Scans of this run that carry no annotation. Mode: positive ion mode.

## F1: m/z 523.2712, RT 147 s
523.2676:100 506.3599:7 505.4220:18 487.4141:6 463.2248:5 403.2115:39 235.1522:4 185.0757:4 184.0753:9 59.0633:10

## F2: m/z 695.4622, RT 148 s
695.4559:35 661.2135:3 635.4448:4 605.1994:3 580.5319:13 562.3229:5 554.8364:7 554.3354:100 262.0803:3 104.1081:5

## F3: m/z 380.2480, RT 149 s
339.1790:22 322.2138:7 321.2092:100 251.0545:3 199.0265:5 185.0111:8 170.9921:8 149.0269:4 102.1275:79

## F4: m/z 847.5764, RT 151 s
847.5762:100 787.5067:2 763.4594:5 763.4287:2 706.4578:2 564.8411:2 547.3506:4 546.3536:30 487.2859:3 487.2591:2

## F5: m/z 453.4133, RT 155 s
436.3717:86 240.1524:72 239.1480:100 178.1167:3 177.1122:7 151.0932:3 134.0888:7 133.0856:23 89.0599:15

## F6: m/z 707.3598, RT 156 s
707.3589:100 690.3957:2 659.2841:2 659.2697:3 656.8237:1 656.7892:2 647.2897:3 637.2863:2 587.4247:2 71.0614:13

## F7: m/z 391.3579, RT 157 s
391.3534:8 279.1610:8 195.1216:7 167.0340:14 149.0231:100 71.0875:3

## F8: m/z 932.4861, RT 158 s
932.4806:22 654.3325:56 637.3056:100 581.2426:9

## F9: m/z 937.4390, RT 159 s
937.4393:100 659.2877:90 301.1411:35

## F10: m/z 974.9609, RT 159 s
974.9598:93 966.4501:5 660.2974:4 659.2860:71 654.3273:24 639.3071:5 638.3097:11 637.3049:100 581.2413:10

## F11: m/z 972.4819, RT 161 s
972.4769:36 655.3317:3 654.3298:44 638.3078:9 637.3033:100 581.2404:14

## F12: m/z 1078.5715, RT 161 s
1078.5724:60 548.3005:12 531.2719:100 397.2000:6

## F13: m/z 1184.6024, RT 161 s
1184.5967:65 654.3323:4 637.3004:10 548.2995:12 531.2732:100 397.2003:5

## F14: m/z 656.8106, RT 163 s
656.8067:18 654.3282:9 640.3159:10 639.3098:100 638.3049:4 637.3046:53 583.2480:34 582.2432:9 581.2396:16 527.1836:7

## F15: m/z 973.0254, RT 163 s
655.3330:20 654.3307:35 638.3069:50 637.3035:100 582.2421:5 581.2407:12

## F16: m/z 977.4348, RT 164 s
977.4308:100 660.2912:4 659.2857:74

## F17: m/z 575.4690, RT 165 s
575.4682:100 557.4522:47 539.4368:7 461.3649:6 403.3606:17 389.3388:7 280.1607:18 279.1582:20 205.0845:8 149.0225:15

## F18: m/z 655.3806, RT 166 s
638.3086:100 637.3076:3 582.2460:30 581.2423:6 526.1822:6

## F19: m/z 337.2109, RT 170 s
337.2145:62 279.0938:3 216.9464:4 59.0630:100

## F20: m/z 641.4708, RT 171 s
641.4688:100 639.4560:2 588.5255:2 581.3384:2 578.4850:1 404.4132:1 361.2312:15 111.1008:1 111.0897:3 102.1282:2

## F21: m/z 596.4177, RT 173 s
596.4208:85 579.4898:28 578.4844:35 561.4824:100 560.4739:9 543.4781:34 543.3743:11 538.3961:8 403.3551:26 279.2259:11

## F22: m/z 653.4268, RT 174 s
653.4340:100 636.2922:9 580.3519:11 580.3190:8 580.2153:9 524.2840:7 375.3307:9 309.2704:8 219.1746:35 59.0633:40

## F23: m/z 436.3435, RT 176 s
436.3485:100 419.3717:9 419.3432:13 419.3055:7 401.3362:21 391.2813:34 377.1322:34 335.2247:12 261.0448:9 149.0224:25

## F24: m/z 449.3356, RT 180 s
449.3376:100 431.4127:3 431.3526:2 431.3240:5 413.3671:4 404.9634:3 303.0270:2 247.1691:2 59.0633:39

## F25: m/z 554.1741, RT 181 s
554.1785:32 537.1454:9 519.1356:5 420.1852:9 371.1007:100 355.0683:51 281.0504:16 266.9983:14 223.0648:22 207.0298:7

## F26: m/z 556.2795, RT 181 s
539.2552:100 539.1442:10 483.1950:11 373.0987:53 372.1027:11 371.1016:16 357.0674:33 355.0694:12 283.0499:10 159.0800:12

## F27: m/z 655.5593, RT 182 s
655.5566:100 638.3101:53 620.3013:3 582.2471:15 526.1827:3 59.0627:7

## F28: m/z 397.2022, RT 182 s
397.2010:100 379.3389:5 379.2644:6 263.1260:19 207.0992:4 135.0789:7 133.0655:8 119.0853:43 119.0277:5 88.1150:4

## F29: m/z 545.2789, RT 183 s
545.2776:48 435.1685:100 379.1058:9 229.0015:27 183.0406:12

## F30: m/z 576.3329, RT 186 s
576.3329:67 558.4562:10 531.2728:100 411.1740:7 397.1964:11 281.1643:4 280.1641:5 263.1309:9 133.0660:5 119.0851:25

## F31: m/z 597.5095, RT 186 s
580.4919:34 579.4969:100 562.4818:63 561.4993:21 544.4659:9 317.2691:19 299.2608:17 281.2492:36 245.2260:9 219.1716:23

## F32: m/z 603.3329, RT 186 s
603.3342:100 585.4074:3 543.3862:5 543.3306:4 435.1891:4 379.0987:2 324.2168:3 323.2884:9 323.2775:10 59.0603:6

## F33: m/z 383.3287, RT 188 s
383.3299:100 365.3041:2 323.2242:13 301.1407:45

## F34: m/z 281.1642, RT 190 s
281.1656:25 207.0916:18 206.0903:8 205.0831:4 151.0275:100 150.0261:83 149.0222:57 122.0318:4

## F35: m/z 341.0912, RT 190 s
323.2248:100 296.3004:3 281.2541:4 247.0414:3 215.0194:4 152.0611:4

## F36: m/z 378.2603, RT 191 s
378.2612:100 361.3136:36 361.2907:23 343.1679:21 342.3096:8 284.9742:15 151.0959:24 100.1127:96 83.0899:4 59.0632:4

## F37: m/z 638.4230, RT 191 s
638.4257:100 621.3578:1 621.2938:1 593.3658:1 582.2791:1 582.2496:2 59.0628:13

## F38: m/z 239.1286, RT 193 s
222.1482:12 222.1019:12 197.1170:15 197.0907:15 163.0768:100 143.1487:3 105.0341:54 84.0795:15 77.0421:29 59.0508:26

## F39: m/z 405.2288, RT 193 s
405.2293:100 388.3502:3 388.3043:6 364.2528:16 345.2182:14 331.0707:3 327.2880:7 323.2225:85 321.2780:3 263.2723:3

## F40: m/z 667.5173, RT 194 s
667.5170:100 665.3809:1 607.4941:12 383.2442:4 323.2247:10 309.2078:17

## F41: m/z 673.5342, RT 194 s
673.5320:81 389.2638:6 367.2798:20 329.2419:100

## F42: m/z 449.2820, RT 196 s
449.2839:46 431.3369:4 393.0626:5 389.2623:34 367.2804:100 337.0012:4 315.2261:11 171.1535:3 104.9928:7 59.0626:48

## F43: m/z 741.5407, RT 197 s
741.5317:100 724.4568:4 724.4017:2 682.4859:4 681.5361:2 681.4986:2 668.4791:6 667.4796:3 397.2911:6 184.0739:2

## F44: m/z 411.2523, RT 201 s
394.2955:19 393.3717:11 379.3129:12 351.3192:25 351.2961:9 329.2604:13 329.2431:100 301.1453:15 282.1658:14 59.0669:10

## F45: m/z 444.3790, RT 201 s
444.3803:100 427.3972:2 427.3723:4 427.3439:2 409.3825:2 409.3538:2 381.3715:5 324.2278:13 323.2242:4 59.0622:43

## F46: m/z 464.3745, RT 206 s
464.3754:100 447.3247:7 447.1027:7 446.3798:10 429.3798:6 429.3556:5 429.0911:12 341.0046:8 165.0897:10 74.0969:36

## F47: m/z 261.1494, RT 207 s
244.1796:17 220.1001:16 201.0730:19 160.0406:43 159.9992:29 159.0329:45 158.9980:35 140.0097:15 99.9811:40 98.9774:100

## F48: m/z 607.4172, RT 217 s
607.4149:100 605.4639:1 590.4535:3 589.5154:2 589.3891:2 429.3730:12 329.2350:2 217.1035:3 165.0903:29 59.0619:1

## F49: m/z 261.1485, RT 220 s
226.1687:38 201.0597:10 200.0700:11 160.0375:44 159.0336:16 158.9906:13 141.0020:19 139.9980:25 99.9818:20 98.9760:100

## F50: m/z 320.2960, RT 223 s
320.2922:100 303.1414:2 285.1234:3 219.0173:2 218.9285:7 200.0564:4 158.9914:2 127.0764:1 102.1258:1 98.9733:1

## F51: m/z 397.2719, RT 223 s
397.2701:100 337.2550:4 337.2406:10 323.2451:7 323.2278:12 292.8551:3 285.1693:12 173.0404:7 155.0305:8 59.0625:3

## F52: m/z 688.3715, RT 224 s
688.3726:100 671.3456:64 551.2958:32 431.2287:33 393.2874:37 392.2834:48 391.2873:27 281.1711:14 150.0261:12 149.0228:24

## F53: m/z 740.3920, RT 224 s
740.3924:100 680.2206:4 658.3279:2 461.3578:1 414.2700:3 413.2649:4 382.2982:20 381.2960:20 304.0898:5 88.1127:11

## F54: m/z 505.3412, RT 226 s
505.3389:100 496.8682:7 488.2977:7 470.3286:12 447.4062:11 447.3814:24 447.3634:16 429.3591:6 391.2841:18 59.0630:20

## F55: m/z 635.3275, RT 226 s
635.3252:100 579.2593:27 523.1999:18 467.1379:7 411.0917:2 361.1017:3 335.1753:2 279.1076:2 271.2067:2 219.1744:5

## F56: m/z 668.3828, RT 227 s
668.3818:32 651.3516:100 595.2914:10 353.1886:6

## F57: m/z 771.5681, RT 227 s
771.5623:32 413.2647:100 381.3045:4

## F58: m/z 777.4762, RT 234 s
777.4815:100 742.4298:8 704.3892:20 686.3712:6 648.3231:34 592.2706:6 524.2706:20 468.2192:5 219.1744:39 179.1062:8

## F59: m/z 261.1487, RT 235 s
201.0501:7 201.0311:10 200.0118:10 159.9984:46 159.0326:18 141.0033:14 140.0034:30 99.9861:19 99.9790:20 98.9734:100

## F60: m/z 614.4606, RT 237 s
614.4601:100 597.5098:21 579.4854:10 561.4764:5 336.1288:7 317.2704:15 299.2605:7 281.2462:11 263.2303:4 177.0913:16

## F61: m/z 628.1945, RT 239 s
628.1944:96 445.1196:36 429.0890:18 371.1028:100 355.0694:87 341.0200:15 297.0820:9 281.0526:19 266.9994:18 223.0634:24

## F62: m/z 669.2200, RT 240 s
669.2187:100 637.4044:4 609.1049:4 596.3704:18 587.4241:3 413.2812:6 413.2577:4 279.0938:9 219.1740:41 59.0633:12

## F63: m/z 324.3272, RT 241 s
324.3261:100 307.1717:1 289.1628:1 279.1591:25 279.0959:2 205.0854:12 149.0225:28 86.0985:2

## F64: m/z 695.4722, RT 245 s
695.4790:81 678.4504:25 622.3832:3 580.5370:100 579.5296:3 413.2617:4 242.1111:4 219.1747:45

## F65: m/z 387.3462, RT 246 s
370.3315:20 369.3322:93 327.0773:100 301.1423:22 285.2830:9 215.1382:8 215.0225:11 173.1288:19 85.0660:24 59.0623:18

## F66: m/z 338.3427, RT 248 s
338.3406:100 321.3136:12 303.3138:4 303.3009:7 279.1560:5 256.2574:5 212.2039:3 60.0847:8 60.0666:8 59.0624:33

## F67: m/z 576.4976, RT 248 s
576.4962:100 559.4682:95 541.4555:13 523.4600:3 523.4348:3 447.3521:4 279.2321:55 261.2214:3 223.1659:4 209.1552:4

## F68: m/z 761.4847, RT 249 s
761.4849:100 744.4570:10 688.3928:3 219.1743:72 179.1060:4

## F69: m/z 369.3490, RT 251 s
324.3260:100 301.1419:8 266.9780:30 243.2077:4 175.1492:4 164.9519:9 161.1313:6 147.1170:5 135.1147:3 88.1125:4

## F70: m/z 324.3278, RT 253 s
324.3253:100 307.2419:1 279.1781:2 279.1559:14 279.0902:1 205.0838:13 149.0233:24 86.0976:2

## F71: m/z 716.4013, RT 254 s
716.3959:100 699.3673:75 565.2992:33 563.2785:7 431.2231:16 417.2229:4 411.2102:3 395.2025:3 285.1711:3 119.0842:11

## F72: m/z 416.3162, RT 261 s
416.3163:100 399.3502:11 343.2281:68 287.1631:35 249.1842:14 247.2052:12 193.1229:13 191.1451:33 135.0817:43 107.0492:11

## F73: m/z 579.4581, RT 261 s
579.4576:100 562.4845:8 561.4879:10 543.4759:13 301.1410:99

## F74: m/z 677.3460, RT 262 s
677.3474:100 617.4583:11 617.4390:7 617.4079:11 617.2010:16 617.1782:39 601.4584:3 184.0728:3 101.1051:7 59.0622:3

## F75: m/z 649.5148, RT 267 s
649.5168:100 631.5070:1 186.0788:3 185.0776:7 184.0734:22

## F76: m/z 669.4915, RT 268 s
669.4881:100 610.4213:18 486.4269:11 413.2639:1 59.0614:1

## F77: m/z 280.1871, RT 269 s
206.0888:18 205.0851:7 150.0264:99 149.0230:100 122.0320:3 121.0284:5

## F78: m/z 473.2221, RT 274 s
473.2218:54 417.1586:100 361.0939:11 305.0331:4 229.0026:4 165.0305:4 147.0197:10

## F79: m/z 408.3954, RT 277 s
391.2840:59 279.1577:11 261.1483:3 167.0331:16 149.0226:100 113.1326:4 71.0865:4

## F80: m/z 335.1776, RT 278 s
335.1779:100 283.1403:14 281.1339:11 279.1113:33 271.2017:23 256.9695:12 243.1753:17 231.1713:7 223.0492:13 149.0242:18

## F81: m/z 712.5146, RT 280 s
712.5130:100 694.3786:1 694.3370:1 668.4271:1 644.3162:1 644.2894:3 627.4101:2 621.3060:2 89.1137:1 88.1120:14

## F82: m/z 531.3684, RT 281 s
531.3705:100 496.4042:1 342.3113:3 253.1008:1 119.0882:1 119.0782:1 59.0652:12

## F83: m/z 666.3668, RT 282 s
666.3679:100 621.3104:89 565.2476:9 509.1843:11

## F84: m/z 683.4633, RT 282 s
623.3175:100 622.3134:22 621.3105:4 567.2508:18 566.2511:7 511.1909:17 510.1895:11 509.1853:3 455.1260:3

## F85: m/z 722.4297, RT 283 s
722.4244:93 621.3095:100 565.2458:7 509.1820:8 102.1287:30

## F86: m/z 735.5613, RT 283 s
735.5641:100 717.5542:5 622.3145:85 621.3099:20 184.0740:21 115.0888:8 114.0916:4

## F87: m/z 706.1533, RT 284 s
671.1722:48 646.3116:100 646.2877:35 621.3003:35 446.1220:33 373.1014:73 357.0828:53 345.0187:84 343.0180:57 86.0723:49

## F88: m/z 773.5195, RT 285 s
756.4793:34 639.3338:7 622.2988:12 621.3138:14 219.1753:100 191.1392:29 184.0725:67 153.1389:40 153.0992:11 153.0638:13

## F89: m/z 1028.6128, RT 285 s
1028.6134:13 638.3344:38 621.3087:100 565.2450:7 509.1827:4

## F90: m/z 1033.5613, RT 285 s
1033.5676:100 643.2910:73 413.2656:38

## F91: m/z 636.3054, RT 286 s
621.3472:10 621.3086:100 619.2968:69 565.2580:23 509.1816:24 337.1539:15 335.1762:5 321.1631:5 265.0933:4

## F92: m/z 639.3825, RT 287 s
622.3110:100 621.3087:11 566.2485:33 565.2465:12 510.1868:24 509.1834:17 454.1251:10 453.1212:8 336.1803:10 335.1765:9

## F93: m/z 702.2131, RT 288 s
702.2126:100 667.1746:11 644.2951:37 643.2928:14 445.1210:31 429.0887:31 371.1006:45 355.0680:42 341.0188:17 281.0514:11

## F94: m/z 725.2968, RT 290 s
725.2910:65 684.2350:16 643.2876:100

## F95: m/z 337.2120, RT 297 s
337.2136:60 279.0960:6 59.0626:100

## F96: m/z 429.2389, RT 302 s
429.2387:100 412.4079:2 412.3735:1 411.2422:1 380.3634:1 366.8693:1 165.0908:12 163.1105:1 128.9518:2 59.0597:1

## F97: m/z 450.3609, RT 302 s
433.3352:26 415.3905:6 409.3627:8 391.2910:4 149.0224:7 71.0864:3 60.0829:6 60.0632:13 59.0626:100

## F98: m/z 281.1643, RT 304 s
281.1652:27 207.0911:20 206.0904:7 151.0280:100 150.0266:83 149.0231:59 123.0359:3 122.0305:4 121.0281:4

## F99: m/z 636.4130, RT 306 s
636.4088:12 619.4434:7 619.3912:9 619.2926:100 580.2888:5 563.2447:7 563.2145:13 507.2006:5 341.0934:5 257.1917:8

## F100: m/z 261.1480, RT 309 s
226.1116:26 220.0571:34 201.0656:25 160.0282:10 159.9960:10 158.9974:27 141.0025:21 140.0035:13 99.9807:23 98.9763:100

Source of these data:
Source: Homo sapiens
Sample: treatment: subcutaneous leptin; clinical group: fatty liver disease (NAFLD); material: serum; method: positive mode QTOF; time: 1 month
Study: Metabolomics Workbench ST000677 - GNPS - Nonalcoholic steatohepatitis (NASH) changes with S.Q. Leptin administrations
